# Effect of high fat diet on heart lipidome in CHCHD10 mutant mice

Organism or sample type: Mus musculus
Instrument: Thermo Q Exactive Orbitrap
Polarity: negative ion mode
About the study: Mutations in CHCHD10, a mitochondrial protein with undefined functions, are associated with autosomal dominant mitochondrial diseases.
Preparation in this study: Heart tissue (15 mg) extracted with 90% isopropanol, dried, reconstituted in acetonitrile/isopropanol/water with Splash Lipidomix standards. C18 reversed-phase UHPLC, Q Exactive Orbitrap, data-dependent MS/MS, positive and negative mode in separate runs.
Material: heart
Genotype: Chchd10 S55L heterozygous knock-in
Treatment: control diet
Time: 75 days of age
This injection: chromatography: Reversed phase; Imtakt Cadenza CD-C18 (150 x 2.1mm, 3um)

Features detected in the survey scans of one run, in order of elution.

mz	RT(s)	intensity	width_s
320.8869	11	1.1e5	33
214.8804	14	8.3e4	25
304.9147	60	9.4e4	98
242.9439	97	4.9e4	87
628.0578	108	2.2e5	7
806.1347	108	6.3e4	7
690.0288	108	5.7e4	6
784.1521	110	5.7e5	6
303.0331	110	3.2e5	6
533.1067	110	2.7e5	6
613.1413	110	2.4e5	6
565.0491	110	2.3e5	7
560.0812	110	2.1e5	6
325.0152	110	1.9e5	5
239.0347	110	1.9e5	5
311.1694	110	1.7e5	104
325.1850	110	1.6e5	104
231.9320	110	1.6e5	6
665.2159	110	1.1e5	6
339.2005	110	9.6e4	46
711.2218	110	7.6e4	5
507.0847	110	6.9e4	6
430.9928	110	6.3e4	4
542.0712	110	6.1e4	7
553.1290	110	6.1e4	6
752.2484	110	6.0e4	6
297.1536	110	5.4e4	104
536.1152	110	5.2e4	5
325.1079	112	5.1e5	7
336.0167	112	4.0e5	8
337.0783	112	3.9e5	5
300.0400	112	2.8e5	6
369.0221	112	2.3e5	14
324.0946	112	2.0e5	5
308.0992	112	2.0e5	6
362.0515	112	1.6e5	7
323.0291	112	1.4e5	6
274.1778	112	1.3e5	5
225.0996	112	1.2e5	8
253.0504	112	1.2e5	5
298.0243	112	1.1e5	4
254.0344	112	1.1e5	4
300.0495	112	9.7e4	7
236.0237	112	9.0e4	6
357.9984	112	8.6e4	13
293.1765	112	8.2e4	107
307.0676	112	8.1e4	5
230.1513	112	8.0e4	7
1466.9754	112	7.8e4	107
423.1025	112	7.3e4	5
322.0453	112	7.3e4	6
414.0440	112	7.1e4	6
290.1728	112	6.5e4	6
582.1917	112	6.4e4	6
736.2926	112	6.4e4	6
299.0381	112	6.1e4	5
437.0103	112	5.6e4	6
231.0878	112	5.4e4	78
340.9891	112	5.2e4	5
549.1683	113	8.9e4	6
307.1151	113	6.0e4	5
644.0319	113	5.3e4	10
241.0922	113	5.0e4	5
302.1015	114	1.0e5	6
263.0976	115	4.5e5	4
328.0589	115	3.3e5	11
384.9962	115	2.5e5	11
258.0622	115	2.4e5	6
280.9087	115	2.0e5	8
429.1269	115	1.4e5	6
364.8701	115	1.4e5	5
214.0488	115	1.0e5	8
336.0261	115	9.5e4	6
343.1250	115	8.7e4	5
320.0521	115	8.1e4	4
253.9477	115	7.1e4	9
309.1130	116	6.1e5	8
265.0479	116	5.2e5	3
344.0327	116	5.0e5	10
330.0471	116	3.4e5	9
313.1135	116	3.3e5	5
383.1148	116	2.5e5	12
272.0881	116	2.5e5	7
377.0860	116	2.2e5	7
343.9439	116	2.0e5	6
349.8891	116	1.9e5	6
203.0207	116	1.8e5	5
427.9053	116	1.7e5	7
257.9347	116	1.7e5	5
284.0416	116	1.6e5	8
241.9607	116	1.6e5	6
286.0607	116	1.4e5	8
365.9727	116	1.4e5	6
296.8828	116	1.2e5	5
373.9722	116	1.1e5	10
355.9440	116	1.1e5	5
387.1151	116	1.1e5	8
205.9921	116	1.0e5	7
220.9918	116	1.0e5	6
274.0355	116	8.2e4	16
237.9739	116	8.2e4	5
379.1013	116	6.9e4	10
204.0045	116	6.7e4	5
296.9992	116	6.1e4	14
298.1136	118	4.8e5	7
229.0233	118	4.6e5	8
344.9367	118	4.2e5	6
352.1222	118	3.8e5	6
251.0322	118	3.8e5	6
283.1138	118	3.4e5	6
281.0216	118	3.2e5	6
403.0472	118	3.0e5	7
399.0998	118	2.9e5	10
251.9894	118	2.8e5	8
218.9946	118	2.7e5	6
267.0062	118	2.6e5	7
359.9179	118	2.6e5	7
366.9654	118	2.5e5	5
350.9920	118	2.3e5	5
325.1252	118	2.2e5	3
444.9820	118	2.2e5	7
314.0877	118	2.2e5	9
404.9305	118	2.1e5	6
338.9915	118	2.1e5	5
418.8698	118	2.0e5	5
267.9633	118	2.0e5	7
346.9336	118	2.0e5	3
428.8981	118	2.0e5	5
453.0733	118	1.9e5	6
529.9354	118	1.9e5	7
434.9532	118	1.9e5	5
375.8917	118	1.9e5	5
290.0109	118	1.8e5	8
316.9829	118	1.7e5	6
420.9052	118	1.7e5	7
443.8793	118	1.7e5	6
522.8886	118	1.6e5	6
337.0534	118	1.6e5	6
282.0113	118	1.5e5	6
284.0987	118	1.5e5	5
219.9786	118	1.5e5	8
294.0173	118	1.4e5	6
206.1035	118	1.3e5	9
230.0073	118	1.2e5	7
381.9651	118	1.2e5	7
421.0156	118	1.2e5	7
528.9432	118	1.2e5	7
299.0973	118	1.2e5	10
415.0255	118	1.1e5	6
278.0429	118	1.1e5	7
512.8598	118	1.1e5	5
297.9853	118	1.0e5	6
507.0034	118	9.8e4	6
376.0088	118	9.4e4	8
381.9468	118	9.2e4	5
418.9791	118	9.0e4	5
329.0874	118	8.8e4	5
233.0781	118	8.5e4	10
273.1458	118	7.9e4	10
315.0812	118	7.3e4	10
277.9540	118	6.7e4	6
408.9936	118	5.0e4	12
346.9725	119	6.3e5	7
357.0894	119	6.0e5	9
295.0008	119	5.7e5	7
343.0034	119	5.4e5	6
279.0272	119	4.9e5	6
418.0009	119	4.8e5	6
419.0218	119	4.6e5	8
358.0928	119	4.5e5	7
360.9109	119	4.5e5	6
440.0290	119	4.3e5	6
299.0878	119	4.3e5	7
259.9402	119	4.3e5	8
580.9719	119	4.2e5	6
413.1429	119	4.1e5	7
523.8818	119	4.0e5	6
456.0031	119	4.0e5	6
431.0915	119	3.9e5	8
347.1131	119	3.9e5	7
491.9337	119	3.8e5	5
258.0751	119	3.7e5	6
614.9173	119	3.6e5	6
452.1380	119	3.6e5	6
509.9044	119	3.2e5	5
345.0977	119	3.1e5	6
361.0204	119	3.0e5	6
525.8790	119	3.0e5	5
315.0248	119	3.0e5	6
354.9660	119	2.9e5	7
598.9438	119	2.9e5	6
251.0181	119	2.8e5	7
603.0015	119	2.8e5	8
581.0185	119	2.7e5	3
410.1279	119	2.6e5	5
438.9270	119	2.5e5	6
469.0472	119	2.5e5	7
466.1237	119	2.5e5	8
491.9806	119	2.5e5	6
702.0563	119	2.5e5	5
